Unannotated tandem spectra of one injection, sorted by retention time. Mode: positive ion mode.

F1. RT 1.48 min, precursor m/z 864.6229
strong (>30%): 864.6244
medium (5-30%): 636.1649
weak (<5%): 133.0870 177.1159 496.1694 519.1426 546.3538 568.3500 569.3486 591.3687 592.1705 616.1879 637.1663 654.1656 679.4024 679.4338 806.5779 847.5920 847.6290

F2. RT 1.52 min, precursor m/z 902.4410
strong (>30%): 616.1761 674.2242
medium (5-30%): 603.5300 902.4390

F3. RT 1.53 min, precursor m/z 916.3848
strong (>30%): 638.1573 916.3851
medium (5-30%): 518.3243 594.1725 630.1928
weak (<5%): 521.1381 656.1639

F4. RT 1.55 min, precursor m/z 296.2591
strong (>30%): 149.0232
medium (5-30%): 205.0848 279.1589 296.2580

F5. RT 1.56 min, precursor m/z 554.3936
strong (>30%): 496.3391
medium (5-30%): 184.0732 478.3283 554.3934

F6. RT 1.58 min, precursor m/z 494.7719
strong (>30%): 184.0762 431.1713 464.2740 477.2389 494.7715
medium (5-30%): 86.0987 104.1058 104.1126 136.9324 143.1530 375.1842 431.1915 450.2053 473.2773 478.3310 479.3378

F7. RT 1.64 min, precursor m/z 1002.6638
strong (>30%): 991.6733 1002.6564
medium (5-30%): 496.3387 518.3212 616.1767 992.6748
weak (<5%): 497.3421 674.2303

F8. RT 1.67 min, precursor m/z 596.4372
strong (>30%): 496.3383
medium (5-30%): 184.0741 432.2701 478.3262 596.4332
weak (<5%): 579.1597

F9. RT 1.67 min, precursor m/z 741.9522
strong (>30%): 496.3387
medium (5-30%): 184.0730 478.3285 497.3390 515.3070 741.9509

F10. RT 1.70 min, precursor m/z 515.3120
strong (>30%): 515.3131
medium (5-30%): 104.1076 478.3302 485.7781
weak (<5%): 86.0985 105.1097 162.9473 163.0171 184.0725 192.9579 240.0977 242.9204 286.9450 290.9306 295.1967 313.2756 316.9453 316.9635 329.6571 346.0072 419.1840 419.2530 431.1862 432.1905 449.1927 475.2156 476.7668 478.2673 479.2620 479.3326 486.2807 513.6693

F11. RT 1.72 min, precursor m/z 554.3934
strong (>30%): 496.3406
medium (5-30%): 184.0734 478.3300 554.3943

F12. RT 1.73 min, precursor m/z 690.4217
strong (>30%): 526.3047 690.4156
medium (5-30%): 184.0710 518.3253 630.1917
weak (<5%): 104.1076 262.0852 282.2765 300.2911 419.2008 459.2386 496.3371 504.3491 526.7914 526.8092 534.2900 572.1768 575.5095 616.1606 616.1835 617.1740 618.1837 630.1277 630.1622 630.2165 630.2744 630.4003 631.3140 632.1806 632.3784 632.4073 636.2346 637.2330

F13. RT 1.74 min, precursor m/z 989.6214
strong (>30%): 496.3370
medium (5-30%): 184.0725 478.3340 497.3323 497.3466 518.3186 519.3215 519.3501 522.3535 534.2821 535.2977 536.2980 544.3487 762.9825 885.4966 927.5210 928.5460 929.4932 929.5238
weak (<5%): 510.3514 510.3687 926.5142

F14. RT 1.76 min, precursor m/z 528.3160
strong (>30%): 469.2905 528.3099
medium (5-30%): 104.1070 339.2869 387.2874 478.3295 498.7827 504.3472
weak (<5%): 161.0188 345.3048 425.2580 431.1894 492.2494

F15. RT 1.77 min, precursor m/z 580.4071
strong (>30%): 522.3546
medium (5-30%): 184.0727 504.3418 580.4054

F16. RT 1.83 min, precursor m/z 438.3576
strong (>30%): 319.1919 438.3591
medium (5-30%): 378.2287 379.2945 403.3350 421.3489
weak (<5%): 85.0287 95.0851 239.1473 378.1202 379.2732 385.3046 421.2653 421.3767

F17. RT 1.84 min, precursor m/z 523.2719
strong (>30%): 184.0737 505.3492
medium (5-30%): 104.1078 105.1116 124.9999 185.0763 340.2952 521.6996
weak (<5%): 86.0980

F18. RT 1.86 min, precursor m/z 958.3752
strong (>30%): 654.1227 958.3648
medium (5-30%): 544.3370 610.1445
weak (<5%): 659.2264

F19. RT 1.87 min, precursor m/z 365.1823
strong (>30%): 365.1859
medium (5-30%): 305.2108
weak (<5%): 59.0633 138.0936 149.0243 279.1553 287.1684 305.1858 305.2295 320.2916 323.2004 324.1844 347.3445 348.2394

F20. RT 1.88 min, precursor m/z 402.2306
strong (>30%): 343.1953
medium (5-30%): 283.2639 342.1798 344.2047
weak (<5%): 367.3260

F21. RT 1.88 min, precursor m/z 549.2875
strong (>30%): 184.0735 490.2418 549.2801
medium (5-30%): 59.0630 104.1072 185.0754 437.1931 489.2426 531.3616 532.2739
weak (<5%): 435.1725

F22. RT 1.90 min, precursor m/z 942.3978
strong (>30%): 638.1566 942.3964
medium (5-30%): 594.1691
weak (<5%): 521.1378 661.1512 662.1420

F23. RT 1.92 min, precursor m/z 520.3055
strong (>30%): 184.0729 447.1923 461.2540 503.2592
medium (5-30%): 104.1082 227.0448 283.1076 313.1195 457.2042 460.2501 461.2164 489.7736 502.3238 502.3405 518.6712
weak (<5%): 86.1007 231.0875 257.0567 369.1914 459.1981 490.2966 503.3301

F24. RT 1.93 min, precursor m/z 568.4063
strong (>30%): 510.3542
medium (5-30%): 184.0734 492.3431 568.4075

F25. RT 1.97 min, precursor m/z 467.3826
strong (>30%): 467.3860
medium (5-30%): 59.0633
weak (<5%): 319.1888 324.2100 325.2154 407.2133 407.2532 450.3981

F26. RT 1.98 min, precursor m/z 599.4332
strong (>30%): 319.1945 599.4328
medium (5-30%): 219.1751
weak (<5%): 512.3568

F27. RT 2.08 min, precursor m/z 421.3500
strong (>30%): 146.1066 239.1485 257.0056 294.2381 312.2447 404.2887 421.3556
medium (5-30%): 59.0616 93.0729 130.0684 131.0884 133.0841 143.1535 145.0999 147.1142 157.1024 160.1207 169.0981 172.1226 184.1268 200.1515 201.1679 202.1674 214.1613 216.1705 231.0206 239.1684 294.2249 319.1876 320.1976 330.2588 333.2030 338.9626 344.0591 361.1512 380.2351

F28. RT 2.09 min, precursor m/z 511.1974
strong (>30%): 184.0737 493.3471 511.1969
medium (5-30%): 104.1081 105.1116 124.9996 185.0759 328.2935 455.1335

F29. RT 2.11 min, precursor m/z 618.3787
strong (>30%): 618.3762
medium (5-30%): 88.1138
weak (<5%): 531.2726 559.1707

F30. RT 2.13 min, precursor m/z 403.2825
strong (>30%): 403.2812
medium (5-30%): 227.1439 241.1529 269.2292 293.2264 311.2361 343.1947 345.2134
weak (<5%): 59.0679 95.0891 117.0732 123.1236 129.0154 131.0948 133.0681 145.0963 147.1197 157.0961 159.1228 163.1476 171.1137 175.1404 187.1152 197.1373 199.1492 223.1642 243.1770 255.1218 255.1781 269.1756 283.2439 329.2600 333.1991

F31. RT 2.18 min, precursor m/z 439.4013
strong (>30%): 239.1479 240.1515 422.3558
medium (5-30%): 89.0597 133.0853 134.0878 177.1127
weak (<5%): 151.0966 195.1226 319.2024

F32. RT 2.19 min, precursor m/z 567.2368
strong (>30%): 567.2341
medium (5-30%): 59.0616 507.2463 507.3157 509.3687
weak (<5%): 146.9886 357.2810 447.2848 507.2171 508.2316 509.2043

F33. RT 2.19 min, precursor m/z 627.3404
strong (>30%): 627.3408
medium (5-30%): 97.0770 610.2927
weak (<5%): 139.1201 139.1302 219.1706 301.1417 349.2121 371.2448 610.2509

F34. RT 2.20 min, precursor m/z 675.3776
strong (>30%): 145.1071 615.1813 616.1748 617.1788 675.3757
medium (5-30%): 112.0880 556.1588 557.1526 614.1807 639.1704
weak (<5%): 555.4323

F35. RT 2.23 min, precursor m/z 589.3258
strong (>30%): 589.3264
medium (5-30%): 59.0630
weak (<5%): 531.2723 587.4532

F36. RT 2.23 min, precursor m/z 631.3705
strong (>30%): 631.3726
medium (5-30%): 101.1080 143.1554 546.3540 573.4197 614.1879
weak (<5%): 100.1135 119.0881 264.1364 301.2094 341.3028 353.2262 353.2716 418.2570 487.2751 532.2504 532.2739 532.2927 537.2745 544.1287 571.1553 571.1941 571.2374 573.3516 573.4545 613.1512

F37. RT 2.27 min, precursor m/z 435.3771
strong (>30%): 435.3793
medium (5-30%): 59.0624 80.9475 175.1157 229.0025 353.2603 375.2182 375.2486 377.1945 377.2116 377.2855 399.2737 400.3396 417.3346 418.3322
weak (<5%): 103.0874 165.0299 183.0353 249.1407 279.2129 334.2166 347.2135 352.1860 377.1320 377.2334 377.2539 382.2873 382.3301 393.2500 417.1682 418.2203

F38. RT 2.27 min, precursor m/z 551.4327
strong (>30%): 295.1942 551.4346
medium (5-30%): 534.2812
weak (<5%): 119.0841 184.0737

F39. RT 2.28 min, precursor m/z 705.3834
strong (>30%): 175.1192 664.3750
medium (5-30%): 351.2256 617.1733 645.1710 645.3027 645.3447 645.4282
weak (<5%): 616.1659 670.4688

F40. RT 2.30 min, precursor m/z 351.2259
strong (>30%): 351.2289
medium (5-30%): 89.0610 151.0974 152.0992 310.1711 334.3077
weak (<5%): 126.0909 133.0835 134.0910 143.1561 209.1674 308.1459 309.1873

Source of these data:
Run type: pooled QC
Method: QTOF positive mode
Title: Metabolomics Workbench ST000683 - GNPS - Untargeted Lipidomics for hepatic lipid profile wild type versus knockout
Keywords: Metabolomics Workbench, ST000683, MS analysis
